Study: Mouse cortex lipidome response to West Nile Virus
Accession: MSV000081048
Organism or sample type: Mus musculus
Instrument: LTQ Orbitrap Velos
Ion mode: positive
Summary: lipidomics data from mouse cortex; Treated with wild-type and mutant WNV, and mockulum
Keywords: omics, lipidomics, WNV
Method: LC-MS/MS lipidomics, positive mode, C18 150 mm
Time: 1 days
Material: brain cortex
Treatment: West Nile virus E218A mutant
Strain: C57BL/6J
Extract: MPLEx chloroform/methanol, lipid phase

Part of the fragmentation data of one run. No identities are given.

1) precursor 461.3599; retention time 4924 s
141.022 584
155.101 184
179.020 78
181.028 80
193.096 63
206.996 112
209.081 64
255.096 195
269.050 160
289.183 702
303.097 659
307.192 172
311.062 68
313.038 69
316.354 60
321.208 190
329.128 253
343.146 73
373.319 99
375.984 69
379.265 95
383.358 60
387.249 146
401.257 680
403.217 353
404.991 67
418.701 103
420.398 83
425.239 76
426.365 79
429.244 76
431.429 78
442.691 130
443.313 999
444.518 125
445.264 66

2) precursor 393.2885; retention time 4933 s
149.103 85
150.018 56
151.121 138
154.915 72
165.168 66
167.153 91
177.096 81
197.091 73
205.101 129
209.108 78
217.111 67
223.106 56
249.158 69
253.146 67
263.329 127
265.044 72
271.079 66
275.100 75
279.258 68
280.313 169
287.046 80
302.176 56
305.128 76
306.177 122
311.010 194
319.227 78
322.158 64
333.371 154
335.218 160
343.417 67
346.427 63
349.175 258
351.187 113
357.259 65
375.280 999
376.239 117

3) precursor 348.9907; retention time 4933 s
97.869 291
109.102 612
112.076 433
123.080 490
123.117 580
131.151 331
149.023 555
168.140 347
184.984 604
288.982 999

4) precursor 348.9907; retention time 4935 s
86.109 99
122.142 80
123.153 66
149.010 59
161.113 76
166.892 103
178.018 45
181.001 64
191.120 86
205.110 44
210.242 102
220.113 85
221.172 43
238.859 61
243.177 99
246.217 52
249.214 48
253.123 77
261.031 101
265.304 88
267.102 44
274.207 47
278.133 61
288.262 200
289.121 181
290.957 192
293.236 86
306.092 158
307.093 118
311.884 45
316.180 112
322.253 219
328.323 44
330.213 137
331.242 999
332.131 86

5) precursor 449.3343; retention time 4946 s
111.111 39
137.038 35
141.162 82
142.160 55
153.077 29
179.139 24
281.024 21
289.102 24
290.114 101
291.077 140
292.039 20
293.075 48
308.217 32
309.207 89
323.199 27
325.207 25
347.061 68
349.261 22
357.190 19
359.283 21
361.233 53
365.282 31
375.352 63
387.309 22
389.249 123
390.987 28
392.817 25
401.270 19
403.280 79
405.392 53
413.383 96
415.298 39
431.312 580
432.218 134
441.091 39
449.340 999

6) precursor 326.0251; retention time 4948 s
223.977 44
224.978 325
266.005 433
266.989 999

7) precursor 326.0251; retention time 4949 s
83.069 25
125.085 21
145.025 25
177.167 25
183.231 54
204.104 28
210.198 36
225.008 24
234.209 32
236.072 22
238.097 35
239.027 28
252.064 75
263.330 47
265.044 87
265.957 999
267.029 485
267.908 22
269.129 43
270.083 36
272.328 42
280.146 62
282.187 67
284.182 68
291.295 25
298.347 47
307.233 68
308.204 369
309.140 70

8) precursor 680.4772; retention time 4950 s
225.182 78
379.156 73
393.385 81
411.288 72
423.109 61
446.131 66
469.452 123
494.337 106
506.271 103
508.372 74
513.293 77
517.353 79
522.829 80
536.233 92
539.320 66
564.468 94
568.409 103
578.362 81
579.346 74
592.280 197
593.417 120
595.179 405
596.024 114
599.321 125
606.417 119
608.477 77
620.373 104
622.809 134
623.639 108
624.466 651
625.735 144
635.669 162
644.290 122
662.521 999
663.478 660
680.483 991

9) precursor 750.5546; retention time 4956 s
361.280 107
364.317 207
365.285 264
366.368 140
371.319 91
386.363 174
387.315 236
390.237 696
392.471 215
416.246 96
496.117 94
560.757 95
579.998 100
590.007 90
602.027 91
609.549 999
634.161 102
646.325 97
650.430 229
651.620 224
652.612 594
663.929 170
665.242 339
668.116 114
669.175 152
688.237 155
690.328 409
692.525 508
705.497 218
706.279 133
707.600 477
714.547 199
715.595 189
731.772 332
732.753 951
733.728 407

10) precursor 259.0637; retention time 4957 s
90.118 61
107.074 78
123.094 88
129.143 82
149.120 63
157.180 58
161.089 41
163.161 27
175.112 95
179.221 83
184.020 46
193.836 50
195.172 46
197.974 111
199.145 283
200.126 84
201.159 311
213.189 323
215.023 28
216.187 92
217.049 338
228.245 30
228.936 56
230.175 160
231.245 331
241.069 999
242.111 370

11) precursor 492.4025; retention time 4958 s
270.258 122
282.291 22
325.205 27
386.311 20
407.118 34
426.487 23
432.204 93
434.368 47
446.696 104
447.402 999
448.457 27
470.556 22
474.338 205
475.471 87

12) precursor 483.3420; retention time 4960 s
197.105 8
213.226 9
227.134 13
237.221 9
251.183 10
289.112 8
293.206 10
295.075 27
302.269 9
321.391 11
323.127 8
329.113 21
343.796 8
351.204 9
353.101 17
369.176 18
381.261 9
382.282 8
395.288 29
396.175 11
398.149 16
401.191 22
406.344 8
409.233 30
423.257 122
425.253 22
440.070 19
441.426 8
447.308 24
448.177 14
451.343 9
453.157 12
456.269 11
465.365 132
466.352 107
483.349 999

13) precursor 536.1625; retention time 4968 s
149.044 523
167.055 100
205.966 24
221.084 101
223.062 100
225.043 24
239.093 61
281.050 819
299.061 999
326.964 37
341.016 138
344.975 136
359.027 179
415.035 620
417.856 30
476.867 75
503.102 53

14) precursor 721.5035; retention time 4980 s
271.124 111
363.135 109
371.041 152
435.503 142
447.271 136
465.243 169
477.489 160
531.449 192
533.475 183
545.513 134
547.607 274
549.418 159
580.616 128
589.462 229
606.757 203
623.577 372
626.233 128
636.173 360
636.988 335
638.600 199
646.845 123
656.865 130
658.573 215
661.468 932
663.281 422
665.537 134
668.717 163
675.739 141
676.851 282
678.359 110
685.740 238
686.596 207
691.578 231
702.439 329
703.558 999
704.443 418

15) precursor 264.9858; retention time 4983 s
81.077 57
95.130 52
109.143 21
113.127 31
121.139 37
123.119 22
125.096 26
126.987 26
134.999 63
149.137 122
151.105 119
153.030 28
155.120 39
163.157 49
165.133 41
177.111 75
179.165 29
191.149 83
193.152 23
204.206 45
205.047 39
207.161 78
208.210 33
209.035 25
223.218 102
229.156 50
237.262 21
246.206 72
247.266 999
248.124 23

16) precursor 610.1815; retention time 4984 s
147.066 41
149.044 472
167.056 73
192.867 30
221.083 571
225.042 59
230.217 32
239.093 232
255.229 35
266.998 141
281.050 325
283.262 305
285.009 999
295.111 36
299.060 409
339.031 35
344.974 83
355.068 961
396.055 30
400.982 312
415.036 73
418.993 131
422.768 33
435.689 42
526.119 30

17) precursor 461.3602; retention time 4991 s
99.134 113
141.141 260
155.098 134
222.934 48
251.088 83
254.995 93
261.241 43
271.130 84
287.285 54
289.190 445
301.158 63
303.170 345
307.167 134
311.074 91
321.240 151
340.049 41
343.131 52
345.198 82
347.298 68
355.028 63
357.156 64
373.350 81
375.805 162
379.208 48
387.154 127
399.233 85
401.185 355
403.225 283
405.358 144
417.271 51
418.956 68
425.427 149
443.364 999
444.342 243
452.288 63
459.271 62

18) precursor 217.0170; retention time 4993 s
109.006 25
129.073 101
155.083 460
157.105 999
158.022 154
159.038 212
160.098 150
173.079 485
175.100 719
175.941 34
183.185 56
199.057 786
199.939 89

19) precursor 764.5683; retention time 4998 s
579.576 32
623.510 999
624.548 23
679.094 29
680.012 26
704.190 49
705.900 40
706.852 38
745.976 20
746.898 95
747.835 48

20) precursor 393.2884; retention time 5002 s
123.110 102
151.066 119
167.946 47
169.033 74
173.197 57
197.039 48
211.136 51
235.229 60
247.304 74
250.126 81
253.080 94
259.255 70
261.222 86
264.102 65
280.137 169
281.301 150
285.039 52
287.011 332
290.323 61
290.989 59
293.226 168
305.166 150
308.074 111
311.129 233
317.146 56
319.059 61
333.209 291
334.012 97
335.065 122
340.183 52
347.054 46
351.357 72
357.396 223
361.279 75
375.280 999
376.295 98

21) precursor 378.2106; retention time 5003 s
179.064 104
195.157 159
207.956 97
210.164 76
222.042 54
233.977 258
245.016 318
287.133 376
289.310 187
293.087 537
300.280 229
301.036 141
318.049 597
319.142 548
319.883 176
332.292 405
335.254 95
336.273 267
360.709 999
361.370 137

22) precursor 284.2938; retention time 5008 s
88.117 27
102.085 29
112.146 30
129.128 30
135.031 23
154.163 55
157.183 28
158.178 39
163.126 48
167.188 63
171.215 46
177.065 30
184.224 78
185.122 50
186.206 45
193.177 23
199.154 50
199.959 35
214.173 37
223.225 28
224.122 36
248.265 615
249.230 210
266.210 999
267.211 654

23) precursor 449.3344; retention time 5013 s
142.157 112
150.041 59
193.187 54
203.145 53
231.089 68
261.256 57
289.065 176
290.194 289
291.148 445
295.157 90
305.174 105
308.195 111
309.158 163
317.211 77
319.205 149
337.329 93
349.293 105
359.336 62
361.166 203
364.241 67
369.370 113
371.252 73
373.233 56
375.363 116
389.292 257
391.068 119
399.907 53
405.045 150
408.136 53
413.412 137
414.333 99
417.208 59
421.344 65
431.341 999
432.194 275
433.025 56

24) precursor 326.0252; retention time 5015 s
223.977 46
224.978 320
266.005 424
266.989 999

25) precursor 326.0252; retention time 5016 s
124.042 23
125.121 25
156.047 22
169.104 22
178.933 52
180.147 52
181.111 32
193.096 31
205.220 23
211.072 29
212.189 22
233.111 57
238.199 64
251.183 25
252.222 129
263.228 24
264.180 40
265.950 999
267.122 411
270.172 49
274.249 37
279.046 24
281.268 25
282.097 31
283.128 28
284.240 30
284.869 24
289.349 43
298.106 25
307.306 138
308.190 376
309.208 236

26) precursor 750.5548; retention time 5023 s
364.167 415
365.217 174
382.179 89
386.388 111
390.223 888
472.484 100
480.140 102
501.299 92
559.977 147
563.410 97
587.139 100
607.283 94
609.425 911
611.644 112
617.907 91
635.325 105
644.256 116
651.688 222
652.679 455
655.860 98
663.427 209
664.418 199
665.444 470
672.445 93
673.999 108
689.894 156
690.655 377
691.588 202
692.535 284
705.684 398
706.707 129
707.525 514
715.507 442
731.572 347
732.604 999
733.376 465

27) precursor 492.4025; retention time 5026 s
270.153 62
407.044 51
408.163 25
410.087 40
432.352 134
434.152 46
446.383 60
447.337 999
450.397 25
474.317 269
475.313 92
483.890 50

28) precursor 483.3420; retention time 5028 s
153.153 97
179.071 76
181.085 84
195.082 77
223.134 128
227.219 135
237.154 86
255.170 160
267.174 98
277.104 78
295.148 233
297.021 76
309.181 80
313.143 92
329.237 453
341.312 78
343.226 149
344.069 82
352.059 100
353.254 246
369.230 130
381.195 196
395.242 107
398.015 356
401.044 143
409.355 431
411.271 101
423.269 734
424.244 101
425.154 156
427.228 128
437.491 108
441.354 153
447.397 173
465.343 999
466.323 852

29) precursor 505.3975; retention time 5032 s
235.237 40
266.331 42
269.202 57
273.167 43
297.283 45
311.221 54
332.699 45
337.286 58
351.329 50
357.192 46
363.304 69
375.286 44
399.365 68
403.396 151
405.413 77
411.056 149
415.295 42
417.509 63
420.135 118
421.095 39
423.241 136
429.225 44
430.916 83
444.821 128
445.503 342
446.529 103
447.216 137
459.319 61
461.218 48
462.375 45
463.417 49
473.515 55
487.432 999
488.368 153
490.291 41
497.170 118

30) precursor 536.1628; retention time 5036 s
149.044 579
167.055 112
221.083 111
223.063 121
239.094 45
281.050 869
297.081 22
299.061 999
326.966 37
341.016 97
344.975 165
359.027 154
415.035 543
417.861 40
476.867 70
503.104 55

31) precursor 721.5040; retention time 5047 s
323.150 141
327.949 186
367.036 158
381.301 134
437.298 168
477.240 152
506.475 147
527.246 150
534.926 207
547.247 136
557.034 148
559.462 153
576.416 142
579.540 157
580.670 289
581.644 161
589.440 146
606.753 311
615.451 171
617.225 160
623.628 680
627.750 227
636.453 224
647.453 288
650.575 334
660.993 359
661.669 726
675.686 261
676.800 251
685.457 190
687.565 139
692.646 144
699.007 152
702.865 402
703.540 999
704.626 400

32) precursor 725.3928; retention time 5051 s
333.330 108
339.916 40
347.338 24
351.350 300
352.377 28
364.202 34
365.202 87
367.159 47
413.306 25
443.306 30
460.175 29
501.520 28
533.525 41
593.481 41
604.280 24
605.637 147
626.655 78
627.592 999
639.757 25
640.457 49
643.258 80
644.006 32
665.357 73
666.434 43
667.472 76
679.345 35
680.568 42
681.473 117
682.559 34
684.644 30
689.328 28
694.742 32
706.670 112
707.562 198
708.424 201
716.393 62

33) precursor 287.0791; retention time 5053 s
104.936 83
122.966 23
124.936 30
133.081 39
139.136 31
141.142 29
163.034 28
176.968 999
185.125 29
191.239 24
195.056 44
196.204 20
196.921 59
201.185 27
205.131 37
215.075 24
227.015 25
229.033 41
231.169 21
241.214 90
243.177 31
244.787 84
259.247 37
269.211 296
270.103 84
277.819 48

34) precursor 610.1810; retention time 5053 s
149.044 142
167.055 29
221.083 303
225.042 43
239.094 128
266.999 25
281.050 148
283.262 122
285.009 263
299.061 168
344.975 38
355.069 999
400.983 107
415.035 86
418.993 69

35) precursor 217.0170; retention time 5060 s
59.088 119
83.101 69
121.164 97
139.980 24
155.166 256
158.004 172
161.092 119
171.093 86
173.109 694
175.114 239
183.118 55
185.096 87
189.163 144
190.218 71
199.036 999
200.122 120

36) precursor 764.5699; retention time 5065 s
579.749 36
623.458 999
678.989 22
679.732 33
704.216 46
705.378 23
706.203 32
721.575 27
728.738 25
746.380 102
747.716 66

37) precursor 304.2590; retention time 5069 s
106.034 69
112.964 135
124.143 23
138.068 123
146.126 62
149.189 119
153.071 200
154.977 127
157.007 120
179.940 131
191.192 37
193.007 285
197.109 62
204.884 53
215.147 90
218.928 116
221.969 73
228.266 221
244.086 383
246.183 233
258.041 606
260.136 33
260.944 116
262.236 123
263.179 59
266.004 229
269.203 85
272.140 174
272.995 62
275.305 95
276.137 69
286.099 788
287.106 999
287.908 236

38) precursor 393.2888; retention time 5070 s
137.032 40
138.048 47
151.191 40
179.022 66
195.071 39
207.054 43
224.096 40
245.118 58
260.189 39
263.093 52
267.212 72
269.127 49
273.229 80
277.215 46
280.151 155
281.105 42
282.868 47
287.065 79
305.104 140
306.774 55
308.073 127
311.160 215
319.063 110
330.119 39
331.377 52
333.072 239
334.117 90
335.144 183
336.253 56
347.236 96
351.271 72
359.044 60
363.785 56
375.229 999
376.320 176
384.158 47

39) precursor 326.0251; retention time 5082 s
223.977 52
224.978 310
266.005 415
266.989 999

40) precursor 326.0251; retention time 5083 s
123.117 41
137.057 26
151.133 22
154.067 21
155.044 26
183.167 56
190.937 21
194.108 28
196.915 36
200.949 28
209.092 21
210.989 23
238.220 31
241.215 20
242.113 20
266.025 999
267.056 387
268.077 49
269.028 23
272.155 21
279.207 27
282.302 23
284.243 82
290.182 26
307.909 245
309.113 197
311.145 34
